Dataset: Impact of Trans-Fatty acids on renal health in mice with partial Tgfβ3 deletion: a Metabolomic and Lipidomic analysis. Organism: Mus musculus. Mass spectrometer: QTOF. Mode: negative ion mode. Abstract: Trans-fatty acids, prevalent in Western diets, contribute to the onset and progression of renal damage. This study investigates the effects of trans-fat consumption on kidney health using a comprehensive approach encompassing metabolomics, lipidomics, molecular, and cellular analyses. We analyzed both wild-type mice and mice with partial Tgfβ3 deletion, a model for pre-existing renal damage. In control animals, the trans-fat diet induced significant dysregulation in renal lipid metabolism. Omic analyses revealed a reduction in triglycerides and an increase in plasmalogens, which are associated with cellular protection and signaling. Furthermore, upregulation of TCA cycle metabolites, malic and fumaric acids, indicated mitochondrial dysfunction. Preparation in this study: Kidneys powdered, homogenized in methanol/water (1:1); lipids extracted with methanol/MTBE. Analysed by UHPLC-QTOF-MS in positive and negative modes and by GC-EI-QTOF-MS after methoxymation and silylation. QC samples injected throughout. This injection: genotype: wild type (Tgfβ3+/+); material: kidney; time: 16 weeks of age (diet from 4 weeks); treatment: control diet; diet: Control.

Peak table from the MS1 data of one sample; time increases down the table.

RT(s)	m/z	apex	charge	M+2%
1533	624.797	1.0e3	-	-
1534	404.855	1.1e3	-	-
1534	258.982	1.0e3	-	-
1535	303.882	1.4e3	-	-
1535	56.964	1.2e3	-	-
1535	236.946	1.1e3	-	-
1535	411.881	1.1e3	-	-
1535	1049.933	1.0e3	-	-
1536	116.928	1.4e3	-	-
1536	94.981	1.1e3	-	-
1536	462.976	1.1e3	-	-
1536	676.966	1.0e3	-	-
1537	294.953	1.7e3	-	-
1537	950.946	1.1e3	-	-
1537	137.873	1.0e3	-	-
1537	196.921	1.0e3	-	-
1537	229.917	1.0e3	-	-
1538	788.946	1.1e3	-	-
1538	408.843	1.1e3	-	-
1538	123.005	1.0e3	-	-
1539	310.931	3.0e3	-	-
1540	121.030	1.4e3	-	-
1540	340.203	1.3e3	-	-
1540	243.890	1.1e3	-	-
1541	152.899	1.5e3	-	-
1541	276.897	1.3e3	-	-
1541	342.854	1.1e3	-	-
1541	510.982	1.1e3	-	-
1542	118.897	1.0e3	-	-
1543	336.877	2.0e3	-	-
1543	178.978	1.4e3	-	-
1543	232.892	1.1e3	-	-
1544	233.940	1.0e3	-	-
1546	173.909	1.5e3	-	-
1546	308.906	1.2e3	-	-
1546	294.883	9.9e2	-	-
1547	610.809	9.7e2	-	-
1548	151.895	1.2e3	-	-
1548	217.952	1.2e3	-	-
1548	257.919	1.1e3	-	-
1548	344.865	1.1e3	-	-
1548	89.918	9.9e2	-	-
1549	373.953	2.5e3	-	-
1549	375.951	1.4e3	-	-
1549	328.956	1.1e3	-	-
1549	262.913	1.1e3	-	-
1550	157.931	1.4e3	-	-
1550	618.783	1.2e3	-	-
1550	305.914	1.1e3	-	-
1550	367.902	1.0e3	-	-
1551	219.966	1.9e3	-	-
1551	254.935	1.9e3	-	-
1551	141.889	1.2e3	-	-
1551	337.869	1.0e3	-	-
1551	118.898	9.7e2	-	-
1552	291.884	1.2e3	-	-
1552	339.988	1.0e3	-	-
1552	196.920	1.0e3	-	-
1553	233.944	1.2e3	-	-
1553	204.891	1.1e3	-	-
1553	144.870	1.1e3	-	-
1554	393.894	1.2e3	-	-
1554	195.949	1.1e3	-	-
1555	129.976	1.7e3	-	-
1555	233.930	1.2e3	-	-
1555	688.955	1.1e3	-	-
1555	303.912	9.6e2	-	-
1556	336.877	2.3e3	-	-
1556	229.917	1.1e3	-	-
1557	276.898	1.3e3	-	-
1558	118.993	3.8e3	-	-
1558	845.949	2.1e3	-	-
1558	337.205	1.4e3	-	-
1559	250.145	1.2e3	-	-
1559	850.951	1.1e3	-	-
1559	201.893	1.0e3	-	-
1561	305.864	1.6e3	-	-
1561	254.987	1.3e3	-	-
1561	304.983	1.1e3	-	-
1561	842.948	1.0e3	-	-
1561	371.900	9.8e2	-	-
1562	1045.935	1.3e3	-	-
1562	239.947	1.2e3	-	-
1563	392.883	1.1e3	-	-
1564	824.944	1.1e3	-	-
1565	336.864	3.2e3	1	-
1565	826.955	1.0e3	-	-
1566	342.850	1.3e3	-	-
1567	166.866	1.4e3	-	-
1567	148.950	1.3e3	-	-
1567	666.837	1.1e3	-	-
1567	303.862	1.1e3	-	-
1567	670.779	1.1e3	-	-
1568	57.961	1.4e3	-	-
1569	305.877	1.1e3	-	-
1570	143.938	2.1e3	-	-
1571	324.888	2.3e3	-	-
1571	355.029	1.2e3	-	-
1571	262.911	1.0e3	-	-
1571	408.840	9.8e2	-	-
1571	250.941	9.7e2	-	-
1571	393.894	9.6e2	-	-
1572	455.792	1.0e3	-	-
1572	276.894	9.8e2	-	-
1573	460.213	9.9e2	-	-
1573	740.079	9.8e2	-	-
1574	336.877	2.0e3	-	-
1575	542.823	1.3e3	-	-
1575	328.956	1.2e3	-	-
1576	375.951	1.6e3	-	-
1576	293.876	1.0e3	-	-
1576	267.934	1.0e3	-	-
1576	256.934	9.9e2	-	-
1577	295.988	1.3e3	-	-
1577	447.973	1.1e3	-	-
1577	296.990	9.9e2	-	-
1578	276.898	1.2e3	-	-
1578	533.020	1.1e3	-	-
1579	291.884	1.0e3	-	-
1581	336.863	2.9e3	-	-
1581	612.966	1.2e3	-	-
1581	604.799	1.1e3	-	-
1582	116.986	1.6e3	-	-
1582	473.284	1.3e3	-	-
1582	233.945	1.0e3	-	-
1582	184.920	9.6e2	-	-
1583	344.863	1.1e3	-	-
1584	154.991	1.2e3	-	-
1584	974.933	1.1e3	-	-
1585	201.894	1.2e3	-	-
1585	398.879	1.0e3	-	-
1585	151.894	1.0e3	-	-
1586	152.902	1.3e3	-	-
1586	318.889	1.0e3	-	-
1586	337.870	9.8e2	-	-
1587	160.842	3.3e3	-	-
1587	341.109	1.3e3	-	-
1587	290.933	1.1e3	-	-
1587	354.980	1.0e3	-	-
1588	303.882	1.4e3	-	-
1588	644.852	9.8e2	-	-
1589	398.885	1.2e3	-	-
1589	305.877	1.1e3	-	-
1589	258.982	9.8e2	-	-
1590	178.978	1.5e3	-	-
1590	178.993	1.1e3	-	-
1590	233.940	1.0e3	-	-
1591	166.923	1.3e3	-	-
1591	666.062	1.2e3	-	-
1591	376.927	1.0e3	-	-
1592	295.987	1.1e3	-	-
1594	288.936	3.5e3	-	-
1594	404.854	1.2e3	-	-
1594	144.870	1.0e3	-	-
1595	219.950	1.5e3	-	-
1595	97.946	1.4e3	-	-
1595	306.861	1.2e3	-	-
1595	301.932	1.0e3	-	-
1597	278.908	9.9e2	-	-
1598	250.982	1.1e3	-	-
1598	246.936	1.0e3	-	-
1598	195.948	1.0e3	-	-
1599	254.935	2.1e3	-	-
1599	480.815	1.1e3	-	-
1599	607.037	9.7e2	-	-
1600	330.896	1.4e3	-	-
1600	374.955	1.1e3	-	-
1600	233.861	9.8e2	-	-
1600	355.028	9.7e2	-	-
1602	84.939	1.0e3	-	-
1603	90.905	3.5e3	-	-
1603	232.892	1.3e3	-	-
1603	148.948	1.1e3	-	-
1603	416.848	1.1e3	-	-
1604	260.916	1.3e3	-	-
1604	738.766	1.0e3	-	-
1604	376.927	9.6e2	-	-
1606	303.913	9.6e2	-	-
1609	164.837	1.2e3	-	-
1609	325.904	1.1e3	-	-
1609	147.893	1.1e3	-	-
1610	178.911	1.2e3	-	-
1610	89.918	9.6e2	-	-
1611	248.937	1.1e3	-	-
1612	188.933	2.5e3	-	-
1614	88.934	1.1e3	-	-
1614	514.892	9.9e2	-	-
1615	121.029	1.4e3	-	-
1615	365.889	1.2e3	-	-
1615	118.898	1.1e3	-	-
1615	246.936	1.1e3	-	-
1616	162.839	3.0e3	-	-
1616	321.893	1.4e3	-	-
1616	229.917	1.1e3	-	-
1616	726.963	1.0e3	-	-
1616	243.890	1.0e3	-	-
1617	194.951	1.3e3	-	-
1617	489.827	1.3e3	-	-
1617	458.863	1.1e3	-	-
1618	398.882	1.1e3	-	-
1618	416.848	9.7e2	-	-
1619	226.966	2.8e3	-	-
1619	626.969	9.9e2	-	-
1621	336.863	3.1e3	-	-
1621	137.900	2.1e3	-	-
1621	131.968	9.6e2	-	-
1621	205.985	9.6e2	-	-
1624	152.899	1.4e3	-	-
1624	276.897	1.4e3	-	-
1625	233.930	1.5e3	-	-
1625	233.945	1.4e3	-	-
1625	404.859	9.9e2	-	-
1626	267.934	1.2e3	-	-
1626	185.924	9.6e2	-	-
1627	151.894	1.2e3	-	-
1627	598.850	1.0e3	-	-
1627	239.947	9.7e2	-	-
1628	236.928	1.5e3	-	-
1628	148.952	1.1e3	-	-
1628	200.986	1.0e3	-	-
1628	484.828	1.0e3	-	-
1629	92.903	1.7e3	-	-
1630	336.877	2.3e3	-	-
1630	221.025	1.2e3	-	-
1631	235.999	2.5e3	-	-
1631	376.948	9.6e2	-	-
1633	336.860	3.4e3	-	-
1633	143.938	1.8e3	-	-
1634	181.991	1.0e3	-	-
1634	494.874	9.9e2	-	-
1635	371.900	1.1e3	-	-
1636	188.947	2.1e3	-	-
1636	137.873	1.2e3	-	-
1636	738.949	1.0e3	-	-
1638	1115.988	9.9e2	-	-
1640	250.982	1.1e3	-	-
1641	56.964	1.2e3	-	-
1641	258.982	1.2e3	-	-
1641	439.888	1.0e3	-	-
1641	662.962	9.7e2	-	-
1642	147.893	1.0e3	-	-
1643	236.948	1.1e3	-	-
1644	514.891	9.8e2	-	-
1645	131.996	1.2e3	-	-
1645	303.914	1.0e3	-	-
1646	123.878	1.9e3	-	-
1647	276.899	1.3e3	-	-
1647	321.894	1.2e3	-	-
1648	225.915	1.0e3	-	-
1648	148.950	1.0e3	-	-
1649	222.950	1.9e3	-	-
1649	217.952	1.0e3	-	-
1649	278.907	9.9e2	-	-
1650	219.951	1.7e3	-	-
1650	178.978	1.4e3	-	-
1650	297.901	1.0e3	-	-
1651	550.800	1.2e3	-	-
1651	303.862	1.1e3	-	-
1653	154.991	1.1e3	-	-
1653	326.876	9.8e2	-	-
1653	602.793	9.8e2	-	-
1653	536.813	9.6e2	-	-
1655	233.945	1.1e3	-	-
1656	248.884	1.8e3	-	-
1656	305.867	1.5e3	-	-
1657	296.990	1.1e3	-	-
1658	376.949	1.1e3	-	-
1659	180.914	2.4e3	-	-
1659	489.826	1.2e3	-	-
1659	449.971	1.1e3	-	-
1660	57.961	1.2e3	-	-
1660	257.919	1.1e3	-	-
1660	426.890	1.0e3	-	-
1662	262.911	1.0e3	-	-
1662	255.939	9.9e2	-	-
1664	276.896	1.3e3	-	-
1664	184.921	1.2e3	-	-
1664	508.874	1.1e3	-	-
1665	97.946	1.0e3	-	-
1666	831.951	9.7e2	-	-
1668	293.877	1.0e3	-	-
1669	306.860	1.3e3	-	-
1670	123.005	1.1e3	-	-
1670	173.909	1.1e3	-	-
1670	323.896	1.0e3	-	-
1671	375.843	2.7e3	-	-
1671	276.898	1.4e3	-	-
1672	170.911	1.0e3	-	-
1673	152.899	1.5e3	-	-
1673	290.933	1.1e3	-	-
1677	233.930	1.3e3	-	-
1677	141.889	1.2e3	-	-
1677	255.939	1.0e3	-	-
1677	216.871	9.8e2	-	-
1678	393.894	1.0e3	-	-
1679	336.877	2.4e3	-	-
1679	117.936	1.1e3	-	-
1681	1047.936	1.5e3	-	-
1681	306.860	9.6e2	-	-
1682	148.949	1.2e3	-	-
1682	201.893	1.1e3	-	-
1682	624.798	1.0e3	-	-
1682	828.094	1.0e3	-	-
1682	452.850	9.8e2	-	-
1683	390.875	1.1e3	-	-
1683	556.813	1.0e3	-	-
1684	162.933	1.4e3	-	-
1685	61.989	1.2e3	-	-
1685	84.939	1.0e3	-	-
1685	792.950	1.0e3	-	-
1686	267.935	1.0e3	-	-
1686	602.794	9.9e2	-	-
1687	879.088	9.7e2	-	-
1690	248.882	1.4e3	-	-
1690	297.901	1.2e3	-	-
1691	219.951	1.7e3	-	-
1692	321.893	1.4e3	-	-
1692	203.890	1.0e3	-	-
1692	579.807	1.0e3	-	-
1692	732.047	9.7e2	-	-
1692	523.988	9.6e2	-	-
1693	336.864	3.2e3	-	-
1693	738.949	9.7e2	-	-
1695	730.050	1.5e3	-	-
1695	390.876	1.2e3	-	-
1695	196.921	9.9e2	-	-
1695	451.969	9.9e2	-	-
1696	418.847	1.2e3	-	-
1696	233.931	1.1e3	-	-
1697	178.978	1.9e3	-	-
1697	97.946	1.1e3	-	-
1698	236.946	1.2e3	-	-
1698	296.991	1.0e3	-	-
1699	180.915	2.0e3	-	-
1699	838.942	1.1e3	-	-
1700	256.934	1.7e3	-	-
1700	365.889	1.3e3	-	-
1700	144.870	1.2e3	-	-
1700	229.917	1.0e3	-	-
1701	162.933	1.5e3	-	-
1701	151.894	1.2e3	-	-
1702	342.851	1.4e3	-	-
1702	328.981	1.4e3	-	-
1702	466.828	1.1e3	-	-
1702	89.918	9.8e2	-	-
1703	398.883	1.1e3	-	-
1703	267.934	1.1e3	-	-
1703	476.832	1.0e3	-	-
1705	257.919	1.2e3	-	-
1705	303.861	1.2e3	-	-
1706	213.916	1.7e3	-	-
1706	681.058	1.1e3	-	-
1706	439.815	1.1e3	-	-
1706	308.906	1.0e3	-	-
1707	116.929	1.3e3	-	-
1707	255.938	9.7e2	-	-
1708	534.018	1.0e3	-	-
1709	276.896	1.4e3	-	-
1709	620.778	1.4e3	-	-
1709	258.983	1.0e3	-	-
1710	295.990	1.6e3	-	-
1710	550.973	9.6e2	-	-
1711	143.937	2.3e3	-	-
1711	148.950	1.1e3	-	-
1711	448.974	1.1e3	-	-
1711	474.192	9.7e2	-	-
1713	340.985	1.1e3	-	-
1713	595.966	1.1e3	-	-
1714	56.964	1.2e3	-	-
1715	219.951	1.7e3	-	-
1715	147.011	1.6e3	-	-
1715	105.014	1.5e3	-	-
1715	306.860	1.1e3	-	-
1715	805.069	1.0e3	-	-
1716	151.895	1.1e3	-	-
1716	556.814	1.0e3	-	-
1717	437.815	2.5e3	-	-
1717	458.863	1.0e3	-	-
1718	118.944	1.7e3	-	-
1719	291.884	1.3e3	-	-
1719	194.951	1.0e3	-	-
1720	129.867	3.0e3	-	-
1721	196.919	1.1e3	-	-
1721	89.919	1.0e3	-	-
1722	122.931	2.4e3	-	-
1722	508.874	1.2e3	-	-
1722	232.891	1.0e3	-	-
1723	178.977	1.6e3	-	-
1723	258.982	1.2e3	-	-
1723	592.835	1.1e3	-	-
1723	850.951	1.1e3	-	-
1724	336.860	3.6e3	-	-
1724	137.873	1.1e3	-	-
1725	207.920	1.9e3	-	-
1725	365.889	1.4e3	-	-
1725	164.837	1.2e3	-	-
1725	466.829	1.1e3	-	-
1725	1036.153	9.6e2	-	-
1726	618.782	1.3e3	-	-
1726	392.879	1.0e3	-	-
